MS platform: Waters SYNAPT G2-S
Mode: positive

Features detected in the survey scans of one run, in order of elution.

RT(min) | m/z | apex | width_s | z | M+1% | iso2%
8.45 | 305.059 | 2.8e2 | 20 | - | - | -
8.47 | 111.090 | 6.0e2 | 75 | - | - | -
8.47 | 517.164 | 4.7e2 | 15 | - | - | -
8.47 | 345.090 | 3.7e2 | 10 | - | - | -
8.47 | 389.107 | 3.7e2 | 18 | - | - | -
8.47 | 359.235 | 3.6e2 | 7 | - | - | -
8.47 | 181.167 | 3.3e2 | 9 | - | - | -
8.47 | 559.233 | 3.0e2 | 53 | - | - | -
8.47 | 792.661 | 2.9e2 | 17 | - | - | -
8.47 | 318.094 | 2.9e2 | 18 | - | - | -
8.47 | 674.305 | 2.8e2 | 11 | - | - | -
8.49 | 186.071 | 4.9e2 | 43 | - | - | -
8.49 | 447.132 | 4.8e2 | 18 | - | - | -
8.49 | 692.592 | 3.3e2 | 37 | - | - | -
8.49 | 328.353 | 3.0e2 | 25 | - | - | -
8.49 | 277.067 | 2.8e2 | 15 | - | - | -
8.50 | 431.158 | 5.1e2 | 11 | - | - | -
8.50 | 488.139 | 4.0e2 | 16 | - | - | -
8.50 | 472.444 | 3.8e2 | 14 | - | - | -
8.50 | 303.082 | 3.8e2 | 18 | - | - | -
8.50 | 615.396 | 3.5e2 | 6 | - | - | -
8.50 | 361.117 | 3.2e2 | 19 | - | - | -
8.50 | 752.630 | 3.1e2 | 21 | - | - | -
8.52 | 352.124 | 4.5e2 | 8 | - | - | -
8.52 | 306.301 | 4.0e2 | 26 | - | - | -
8.52 | 482.397 | 3.5e2 | 25 | - | - | -
8.52 | 630.269 | 3.3e2 | 28 | - | - | -
8.52 | 209.169 | 3.1e2 | 19 | - | - | -
8.52 | 435.173 | 3.1e2 | 27 | - | - | -
8.52 | 277.112 | 3.1e2 | 24 | - | - | -
8.52 | 275.089 | 3.0e2 | 8 | - | - | -
8.54 | 232.065 | 5.0e2 | 49 | - | - | -
8.54 | 332.183 | 4.9e2 | 25 | - | - | -
8.54 | 814.589 | 4.5e2 | 16 | - | - | -
8.54 | 424.194 | 3.3e2 | 14 | - | - | -
8.54 | 335.338 | 3.3e2 | 10 | - | - | -
8.54 | 333.054 | 3.2e2 | 24 | - | - | -
8.54 | 570.448 | 3.1e2 | 43 | - | - | -
8.54 | 550.245 | 2.9e2 | 28 | - | - | -
8.55 | 512.408 | 4.4e2 | 20 | - | - | -
8.55 | 291.083 | 3.7e2 | 17 | - | - | -
8.55 | 304.081 | 3.6e2 | 22 | - | - | -
8.55 | 572.228 | 3.4e2 | 8 | - | - | -
8.55 | 448.127 | 3.2e2 | 29 | - | - | -
8.55 | 361.066 | 2.9e2 | 7 | - | - | -
8.57 | 738.610 | 6.6e2 | 10 | 1 | 49 | -
8.57 | 289.086 | 6.0e2 | 17 | - | - | -
8.57 | 763.211 | 5.4e2 | 4 | - | - | -
8.57 | 332.109 | 5.0e2 | 19 | - | - | -
8.57 | 356.065 | 3.1e2 | 18 | - | - | -
8.59 | 417.102 | 6.3e2 | 39 | - | - | -
8.59 | 290.069 | 6.3e2 | 29 | - | - | -
8.59 | 393.243 | 5.7e2 | 10 | - | - | -
8.59 | 286.069 | 4.6e2 | 23 | - | - | -
8.59 | 376.350 | 4.2e2 | 31 | - | - | -
8.59 | 240.228 | 3.0e2 | 8 | - | - | -
8.59 | 506.209 | 2.9e2 | 61 | - | - | -
8.61 | 403.144 | 6.3e2 | 24 | - | - | -
8.61 | 651.559 | 4.8e2 | 11 | - | - | -
8.61 | 332.054 | 3.9e2 | 5 | - | - | -
8.63 | 295.171 | 4.2e2 | 28 | - | - | -
8.63 | 468.382 | 4.1e2 | 39 | - | - | -
8.63 | 472.166 | 3.6e2 | 42 | - | - | -
8.63 | 283.084 | 3.4e2 | 31 | - | - | -
8.63 | 280.113 | 2.9e2 | 33 | - | - | -
8.63 | 233.044 | 2.8e2 | 21 | - | - | -
8.65 | 536.160 | 4.5e2 | 12 | - | - | -
8.65 | 354.282 | 3.3e2 | 24 | - | - | -
8.67 | 373.067 | 3.0e2 | 15 | - | - | -
8.69 | 613.179 | 3.4e2 | 16 | - | - | -
8.70 | 429.084 | 4.6e2 | 13 | - | - | -
8.70 | 208.093 | 3.0e2 | 9 | - | - | -
8.75 | 416.106 | 2.8e2 | 8 | - | - | -
8.79 | 332.058 | 4.7e2 | 14 | - | - | -
8.81 | 401.117 | 3.0e2 | 10 | - | - | -
8.84 | 306.300 | 4.7e2 | 23 | - | - | -
8.84 | 688.198 | 3.4e2 | 14 | - | - | -
8.86 | 236.087 | 3.9e2 | 9 | - | - | -
8.86 | 799.242 | 3.4e2 | 9 | - | - | -
8.86 | 488.312 | 2.8e2 | 6 | - | - | -
8.92 | 232.062 | 3.8e2 | 9 | - | - | -
8.92 | 444.172 | 2.9e2 | 14 | - | - | -
8.94 | 294.069 | 5.3e2 | 20 | - | - | -
8.94 | 550.245 | 2.8e2 | 5 | - | - | -
8.95 | 324.142 | 6.3e2 | 9 | - | - | -
8.95 | 282.089 | 6.1e2 | 10 | - | - | -
8.95 | 339.368 | 4.9e2 | 15 | - | - | -
8.95 | 402.403 | 4.6e2 | 6 | - | - | -
8.95 | 316.077 | 4.2e2 | 10 | - | - | -
8.95 | 530.520 | 3.8e2 | 49 | - | - | -
8.95 | 637.291 | 3.4e2 | 19 | - | - | -
8.95 | 331.095 | 3.2e2 | 19 | - | - | -
8.97 | 332.182 | 4.8e2 | 36 | - | - | -
8.97 | 413.260 | 4.6e2 | 33 | - | - | -
8.97 | 416.107 | 4.0e2 | 13 | - | - | -
8.97 | 335.337 | 4.0e2 | 17 | - | - | -
8.97 | 404.203 | 3.6e2 | 31 | - | - | -
8.97 | 599.226 | 3.0e2 | 15 | - | - | -
8.97 | 408.357 | 2.9e2 | 6 | - | - | -
8.97 | 310.197 | 2.9e2 | 7 | - | - | -
8.99 | 470.128 | 6.3e2 | 8 | - | - | -
8.99 | 387.091 | 6.2e2 | 9 | - | - | -
8.99 | 318.072 | 5.7e2 | 35 | - | - | -
8.99 | 517.162 | 5.1e2 | 21 | - | - | -
8.99 | 348.082 | 4.3e2 | 18 | - | - | -
8.99 | 247.163 | 2.9e2 | 23 | - | - | -
8.99 | 263.052 | 2.7e2 | 16 | - | - | -
9.01 | 283.084 | 4.5e2 | 17 | - | - | -
9.01 | 336.148 | 4.2e2 | 13 | - | - | -
9.01 | 644.484 | 3.5e2 | 21 | - | - | -
9.01 | 474.458 | 3.0e2 | 9 | - | - | -
9.01 | 180.060 | 2.9e2 | 29 | - | - | -
9.02 | 332.051 | 6.5e2 | 9 | - | - | -
9.02 | 528.189 | 6.1e2 | 7 | - | - | -
9.02 | 352.122 | 5.7e2 | 20 | - | - | -
9.02 | 232.065 | 5.5e2 | 8 | - | - | -
9.02 | 588.199 | 4.5e2 | 6 | - | - | -
9.02 | 429.233 | 4.4e2 | 12 | - | - | -
9.02 | 400.134 | 4.2e2 | 17 | - | - | -
9.02 | 291.081 | 4.1e2 | 8 | - | - | -
9.02 | 801.234 | 3.9e2 | 40 | - | - | -
9.02 | 212.839 | 3.8e2 | 9 | - | - | -
9.02 | 302.041 | 3.1e2 | 14 | - | - | -
9.02 | 772.344 | 3.0e2 | 18 | - | - | -
9.02 | 332.303 | 2.8e2 | 19 | - | - | -
9.04 | 190.105 | 6.2e2 | 5 | - | - | -
9.04 | 104.069 | 5.3e2 | 14 | - | - | -
9.04 | 506.270 | 5.1e2 | 45 | - | - | -
9.04 | 739.612 | 4.8e2 | 12 | - | - | -
9.04 | 572.221 | 4.7e2 | 9 | - | - | -
9.04 | 361.137 | 4.5e2 | 33 | - | - | -
9.04 | 422.188 | 4.5e2 | 38 | - | - | -
9.04 | 303.084 | 4.4e2 | 10 | - | - | -
9.04 | 471.115 | 3.9e2 | 5 | - | - | -
9.04 | 118.063 | 3.8e2 | 7 | - | - | -
9.04 | 532.234 | 3.7e2 | 17 | - | - | -
9.04 | 305.111 | 3.6e2 | 14 | - | - | -
9.04 | 361.066 | 3.2e2 | 44 | - | - | -
9.04 | 388.075 | 3.2e2 | 11 | - | - | -
9.06 | 194.151 | 6.4e2 | 10 | - | - | -
9.06 | 479.207 | 6.1e2 | 7 | - | - | -
9.06 | 311.128 | 5.7e2 | 6 | - | - | -
9.06 | 163.073 | 5.2e2 | 6 | - | - | -
9.06 | 296.290 | 5.2e2 | 5 | - | - | -
9.06 | 200.088 | 5.2e2 | 7 | - | - | -
9.06 | 280.114 | 4.8e2 | 6 | - | - | -
9.06 | 277.114 | 4.7e2 | 10 | - | - | -
9.06 | 435.173 | 4.6e2 | 13 | - | - | -
9.06 | 390.162 | 4.6e2 | 7 | - | - | -
9.06 | 600.458 | 4.0e2 | 107 | - | - | -
9.06 | 701.306 | 4.0e2 | 21 | - | - | -
9.06 | 506.208 | 3.9e2 | 32 | - | - | -
9.06 | 753.627 | 3.6e2 | 15 | - | - | -
9.06 | 528.505 | 3.6e2 | 20 | - | - | -
9.06 | 452.200 | 3.5e2 | 8 | - | - | -
9.06 | 185.060 | 3.5e2 | 47 | - | - | -
9.06 | 276.100 | 3.3e2 | 17 | - | - | -
9.06 | 557.216 | 3.3e2 | 14 | - | - | -
9.06 | 170.115 | 3.2e2 | 8 | - | - | -
9.06 | 232.093 | 2.9e2 | 12 | - | - | -
9.06 | 224.125 | 2.8e2 | 9 | - | - | -
9.06 | 793.662 | 2.8e2 | 9 | - | - | -
9.07 | 268.100 | 6.4e2 | 7 | - | - | -
9.07 | 391.149 | 6.2e2 | 5 | - | - | -
9.07 | 329.099 | 5.9e2 | 13 | - | - | -
9.07 | 225.120 | 5.6e2 | 7 | - | - | -
9.07 | 338.157 | 5.2e2 | 20 | - | - | -
9.07 | 243.129 | 5.2e2 | 5 | - | - | -
9.07 | 166.084 | 4.9e2 | 7 | - | - | -
9.07 | 397.138 | 4.8e2 | 12 | - | - | -
9.07 | 723.647 | 4.7e2 | 11 | - | - | -
9.07 | 260.089 | 4.7e2 | 10 | - | - | -
9.07 | 766.636 | 4.6e2 | 17 | - | - | -
9.07 | 272.090 | 4.5e2 | 26 | - | - | -
9.07 | 308.181 | 4.4e2 | 15 | - | - | -
9.07 | 837.224 | 3.9e2 | 32 | - | - | -
9.07 | 444.174 | 3.6e2 | 12 | - | - | -
9.07 | 135.078 | 3.3e2 | 10 | - | - | -
9.07 | 294.142 | 3.1e2 | 9 | - | - | -
9.07 | 363.366 | 3.0e2 | 12 | - | - | -
9.07 | 124.074 | 2.8e2 | 9 | - | - | -
9.07 | 464.222 | 2.8e2 | 16 | - | - | -
9.09 | 304.080 | 5.7e2 | 14 | - | - | -
9.09 | 116.069 | 4.6e2 | 7 | - | - | -
9.09 | 268.258 | 4.4e2 | 12 | - | - | -
9.09 | 474.131 | 4.0e2 | 21 | - | - | -
9.09 | 335.135 | 3.7e2 | 8 | - | - | -
9.09 | 381.163 | 3.4e2 | 7 | - | - | -
9.09 | 234.111 | 3.3e2 | 9 | - | - | -
9.09 | 448.132 | 2.8e2 | 8 | - | - | -
9.09 | 334.065 | 2.7e2 | 9 | - | - | -
9.11 | 544.165 | 6.1e2 | 14 | - | - | -
9.11 | 460.469 | 5.1e2 | 10 | - | - | -
9.11 | 303.062 | 4.7e2 | 27 | - | - | -
9.11 | 373.068 | 4.1e2 | 24 | - | - | -
9.11 | 570.587 | 3.1e2 | 47 | - | - | -
9.13 | 341.012 | 5.5e2 | 12 | - | - | -
9.13 | 286.067 | 4.7e2 | 35 | - | - | -
9.13 | 328.352 | 4.3e2 | 30 | - | - | -
9.13 | 572.227 | 4.0e2 | 8 | - | - | -
9.13 | 309.041 | 3.7e2 | 18 | - | - | -
9.13 | 630.268 | 3.3e2 | 27 | - | - | -
9.13 | 615.395 | 2.9e2 | 13 | - | - | -
9.13 | 746.548 | 2.7e2 | 11 | - | - | -
9.14 | 361.119 | 6.3e2 | 25 | 1 | 32 | -
9.14 | 351.110 | 3.3e2 | 16 | - | - | -
9.14 | 424.195 | 2.9e2 | 20 | - | - | -
9.17 | 376.351 | 4.6e2 | 15 | - | - | -
9.17 | 772.341 | 3.8e2 | 24 | - | - | -
9.17 | 701.298 | 3.0e2 | 15 | - | - | -
9.19 | 395.162 | 3.3e2 | 11 | - | - | -
9.19 | 359.233 | 3.0e2 | 17 | - | - | -
9.19 | 329.103 | 2.8e2 | 10 | - | - | -
9.21 | 559.232 | 4.2e2 | 26 | - | - | -
9.21 | 580.285 | 3.4e2 | 22 | - | - | -
9.22 | 385.144 | 4.2e2 | 14 | - | - | -
9.22 | 361.084 | 3.0e2 | 29 | - | - | -
9.22 | 403.150 | 2.9e2 | 7 | - | - | -
9.24 | 147.008 | 3.5e2 | 30 | - | - | -
9.24 | 570.446 | 3.0e2 | 11 | - | - | -
9.24 | 291.069 | 2.8e2 | 8 | - | - | -
9.26 | 290.071 | 4.2e2 | 8 | - | - | -
9.26 | 556.234 | 3.4e2 | 25 | - | - | -
9.26 | 347.069 | 3.3e2 | 6 | - | - | -
9.26 | 378.088 | 2.7e2 | 8 | - | - | -
9.29 | 517.164 | 5.6e2 | 32 | - | - | -
9.29 | 556.433 | 4.3e2 | 16 | - | - | -
9.29 | 283.083 | 3.5e2 | 15 | - | - | -
9.29 | 236.086 | 3.3e2 | 23 | - | - | -
9.31 | 393.243 | 4.7e2 | 40 | - | - | -
9.31 | 190.141 | 4.0e2 | 44 | - | - | -
9.31 | 424.195 | 3.4e2 | 14 | - | - | -
9.31 | 429.310 | 3.1e2 | 14 | - | - | -
9.33 | 332.109 | 5.6e2 | 15 | - | - | -
9.33 | 232.063 | 4.5e2 | 6 | - | - | -
9.33 | 837.223 | 4.5e2 | 21 | - | - | -
9.33 | 448.128 | 4.2e2 | 16 | - | - | -
9.33 | 277.067 | 3.1e2 | 25 | - | - | -
9.33 | 311.126 | 3.0e2 | 11 | - | - | -
9.33 | 349.323 | 2.9e2 | 13 | - | - | -
9.33 | 815.595 | 2.9e2 | 9 | - | - | -
9.34 | 345.094 | 5.0e2 | 26 | - | - | -
9.34 | 744.544 | 3.1e2 | 26 | - | - | -
9.34 | 682.565 | 2.9e2 | 10 | - | - | -
9.36 | 210.071 | 5.6e2 | 23 | - | - | -
9.36 | 361.120 | 4.9e2 | 8 | - | - | -
9.36 | 431.154 | 4.6e2 | 9 | - | - | -
9.36 | 429.087 | 4.5e2 | 16 | - | - | -
9.36 | 303.082 | 4.2e2 | 9 | - | - | -
9.36 | 615.200 | 3.7e2 | 22 | - | - | -
9.36 | 349.132 | 3.6e2 | 40 | - | - | -
9.36 | 836.212 | 3.6e2 | 13 | - | - | -
9.36 | 401.113 | 3.6e2 | 36 | - | - | -
9.36 | 363.366 | 2.9e2 | 14 | - | - | -
9.38 | 155.068 | 6.0e2 | 10 | - | - | -
9.38 | 304.078 | 5.1e2 | 6 | - | - | -
9.38 | 682.571 | 4.8e2 | 9 | - | - | -
9.38 | 778.644 | 4.7e2 | 32 | 1 | 56 | -
9.38 | 488.197 | 4.4e2 | 5 | - | - | -
9.38 | 752.627 | 4.0e2 | 38 | 1 | 69 | -
9.38 | 166.084 | 4.0e2 | 20 | - | - | -
9.38 | 222.070 | 3.8e2 | 24 | - | - | -
9.38 | 265.022 | 3.5e2 | 30 | - | - | -
9.38 | 292.119 | 3.5e2 | 12 | - | - | -
9.38 | 468.382 | 3.1e2 | 16 | - | - | -
9.38 | 461.197 | 3.0e2 | 17 | - | - | -
9.38 | 233.044 | 2.8e2 | 10 | - | - | -
9.39 | 695.621 | 6.5e2 | 13 | - | - | -
9.39 | 417.161 | 6.4e2 | 6 | - | - | -
9.39 | 236.145 | 6.1e2 | 10 | - | - | -
9.39 | 707.583 | 6.0e2 | 7 | 1 | 44 | -
9.39 | 152.069 | 5.9e2 | 14 | - | - | -
9.39 | 723.645 | 5.7e2 | 10 | - | - | -
9.39 | 364.134 | 5.3e2 | 11 | - | - | -
9.39 | 190.105 | 5.3e2 | 9 | - | - | -
9.39 | 395.188 | 4.9e2 | 5 | - | - | -
9.39 | 397.136 | 4.8e2 | 4 | - | - | -
9.39 | 196.865 | 4.5e2 | 7 | - | - | -
9.39 | 116.069 | 4.3e2 | 10 | - | - | -
9.39 | 280.114 | 4.3e2 | 25 | - | - | -
9.39 | 792.658 | 4.2e2 | 12 | - | - | -
9.39 | 232.093 | 4.2e2 | 11 | - | - | -
9.39 | 378.188 | 4.0e2 | 9 | - | - | -
9.39 | 268.260 | 3.8e2 | 9 | - | - | -
9.39 | 335.134 | 3.6e2 | 6 | - | - | -
9.39 | 435.171 | 3.5e2 | 6 | - | - | -
9.39 | 305.061 | 3.5e2 | 14 | - | - | -
9.39 | 328.354 | 3.4e2 | 8 | - | - | -
9.39 | 317.098 | 3.2e2 | 12 | - | - | -
9.39 | 389.107 | 3.0e2 | 15 | - | - | -
9.39 | 128.069 | 2.9e2 | 8 | - | - | -
9.41 | 290.068 | 5.9e2 | 22 | - | - | -
9.41 | 544.161 | 5.6e2 | 32 | - | - | -
9.41 | 336.147 | 5.4e2 | 28 | - | - | -
9.41 | 345.090 | 5.4e2 | 18 | - | - | -
9.41 | 351.110 | 4.8e2 | 9 | - | - | -
9.41 | 488.138 | 4.3e2 | 5 | - | - | -
9.41 | 400.132 | 3.6e2 | 16 | - | - | -
9.41 | 263.099 | 3.5e2 | 17 | - | - | -
9.41 | 303.101 | 3.5e2 | 15 | - | - | -
9.41 | 490.153 | 3.4e2 | 9 | - | - | -
9.41 | 351.150 | 3.2e2 | 11 | - | - | -
9.41 | 365.103 | 3.0e2 | 9 | - | - | -
9.44 | 472.161 | 3.6e2 | 11 | - | - | -
9.44 | 260.088 | 3.0e2 | 12 | - | - | -
9.49 | 247.035 | 2.8e2 | 12 | - | - | -
9.51 | 291.082 | 4.6e2 | 24 | - | - | -
9.51 | 230.242 | 4.3e2 | 10 | - | - | -
9.51 | 318.093 | 3.1e2 | 11 | - | - | -
9.51 | 388.077 | 2.8e2 | 19 | - | - | -
9.53 | 290.072 | 4.0e2 | 7 | - | - | -
9.53 | 738.601 | 3.5e2 | 8 | - | - | -
9.53 | 701.305 | 2.9e2 | 44 | - | - | -
9.53 | 319.126 | 2.8e2 | 20 | - | - | -
9.53 | 526.422 | 2.7e2 | 18 | - | - | -
9.54 | 415.029 | 3.8e2 | 39 | - | - | -
9.58 | 387.089 | 3.2e2 | 16 | - | - | -
9.58 | 208.094 | 3.0e2 | 19 | - | - | -
9.59 | 407.329 | 3.3e2 | 42 | - | - | -
9.59 | 305.058 | 2.8e2 | 6 | - | - | -
9.59 | 413.262 | 2.8e2 | 8 | - | - | -
9.61 | 389.391 | 3.7e2 | 20 | - | - | -
9.61 | 432.168 | 3.6e2 | 14 | - | - | -
9.61 | 294.072 | 3.3e2 | 13 | - | - | -
9.63 | 762.199 | 6.3e2 | 11 | - | - | -
9.63 | 259.058 | 3.7e2 | 22 | - | - | -
9.63 | 837.227 | 3.7e2 | 9 | - | - | -
9.63 | 346.201 | 3.4e2 | 10 | - | - | -
9.65 | 512.407 | 4.4e2 | 36 | - | - | -
9.65 | 160.899 | 3.6e2 | 17 | - | - | -
9.65 | 744.550 | 3.3e2 | 27 | - | - | -
9.65 | 488.502 | 2.9e2 | 8 | - | - | -
9.66 | 276.104 | 4.3e2 | 43 | - | - | -
9.66 | 763.211 | 3.3e2 | 6 | - | - | -
9.68 | 765.624 | 5.3e2 | 10 | - | - | -
9.68 | 283.084 | 3.3e2 | 24 | - | - | -
9.68 | 570.451 | 2.9e2 | 10 | - | - | -
9.71 | 361.119 | 5.7e2 | 9 | - | - | -
9.71 | 186.072 | 5.0e2 | 7 | - | - | -
9.71 | 333.054 | 3.2e2 | 14 | - | - | -
9.71 | 303.100 | 2.8e2 | 11 | - | - | -
9.71 | 375.210 | 2.7e2 | 23 | - | - | -
9.74 | 613.171 | 5.5e2 | 9 | - | - | -
9.74 | 537.157 | 4.2e2 | 59 | - | - | -
9.74 | 419.123 | 3.4e2 | 7 | - | - | -
9.76 | 401.125 | 3.8e2 | 6 | - | - | -
9.76 | 409.176 | 2.9e2 | 13 | - | - | -
9.78 | 322.164 | 4.5e2 | 12 | - | - | -
9.78 | 361.067 | 2.8e2 | 9 | - | - | -
9.81 | 403.146 | 5.8e2 | 12 | - | - | -
9.81 | 763.204 | 4.5e2 | 11 | - | - | -
9.81 | 266.118 | 3.7e2 | 15 | - | - | -
9.83 | 305.058 | 4.1e2 | 18 | - | - | -
9.83 | 291.083 | 3.9e2 | 16 | - | - | -
9.85 | 544.164 | 4.0e2 | 20 | - | - | -
9.85 | 517.169 | 3.7e2 | 10 | - | - | -
9.85 | 258.277 | 3.6e2 | 9 | - | - | -
9.85 | 329.099 | 3.5e2 | 21 | - | - | -
9.85 | 588.201 | 3.4e2 | 17 | - | - | -
9.86 | 651.561 | 3.7e2 | 10 | - | - | -
9.86 | 341.012 | 3.7e2 | 32 | - | - | -
9.86 | 265.023 | 3.1e2 | 9 | - | - | -
9.88 | 345.093 | 5.8e2 | 17 | - | - | -
9.88 | 482.398 | 3.9e2 | 19 | - | - | -
9.88 | 377.094 | 3.9e2 | 20 | - | - | -
9.88 | 356.064 | 3.5e2 | 12 | - | - | -
9.88 | 147.009 | 2.8e2 | 6 | - | - | -
9.90 | 800.235 | 3.2e2 | 27 | - | - | -
9.90 | 236.086 | 3.1e2 | 16 | - | - | -
9.91 | 431.161 | 3.2e2 | 13 | - | - | -
9.91 | 801.236 | 2.9e2 | 16 | - | - | -
9.91 | 528.505 | 2.8e2 | 12 | - | - | -
9.93 | 666.572 | 6.2e2 | 8 | - | - | -
9.93 | 550.620 | 4.0e2 | 30 | - | - | -
9.93 | 303.083 | 4.0e2 | 25 | - | - | -
9.93 | 674.304 | 3.4e2 | 20 | - | - | -
9.93 | 516.535 | 3.0e2 | 16 | - | - | -
9.98 | 556.436 | 5.6e2 | 10 | - | - | -
9.98 | 550.615 | 3.9e2 | 8 | - | - | -
9.99 | 258.275 | 3.9e2 | 22 | - | - | -
9.99 | 335.137 | 3.2e2 | 21 | - | - | -
9.99 | 300.215 | 3.0e2 | 11 | - | - | -
9.99 | 351.085 | 2.7e2 | 16 | - | - | -
10.01 | 258.076 | 4.6e2 | 19 | - | - | -
10.01 | 692.590 | 3.8e2 | 17 | - | - | -
10.01 | 630.271 | 3.5e2 | 31 | - | - | -
10.01 | 800.578 | 2.8e2 | 26 | - | - | -
10.03 | 282.089 | 5.9e2 | 45 | - | - | -
10.03 | 447.131 | 5.6e2 | 31 | - | - | -
10.03 | 403.141 | 4.5e2 | 26 | - | - | -
10.03 | 439.169 | 4.3e2 | 6 | - | - | -
10.03 | 429.083 | 4.2e2 | 26 | - | - | -
10.03 | 351.109 | 4.0e2 | 27 | - | - | -
10.03 | 670.262 | 3.6e2 | 5 | - | - | -
10.03 | 309.038 | 3.5e2 | 21 | - | - | -
10.03 | 373.067 | 3.1e2 | 18 | - | - | -
10.05 | 457.150 | 5.7e2 | 10 | - | - | -
10.05 | 401.130 | 4.8e2 | 5 | - | - | -
10.05 | 763.212 | 4.2e2 | 55 | - | - | -
10.05 | 559.232 | 3.3e2 | 15 | - | - | -
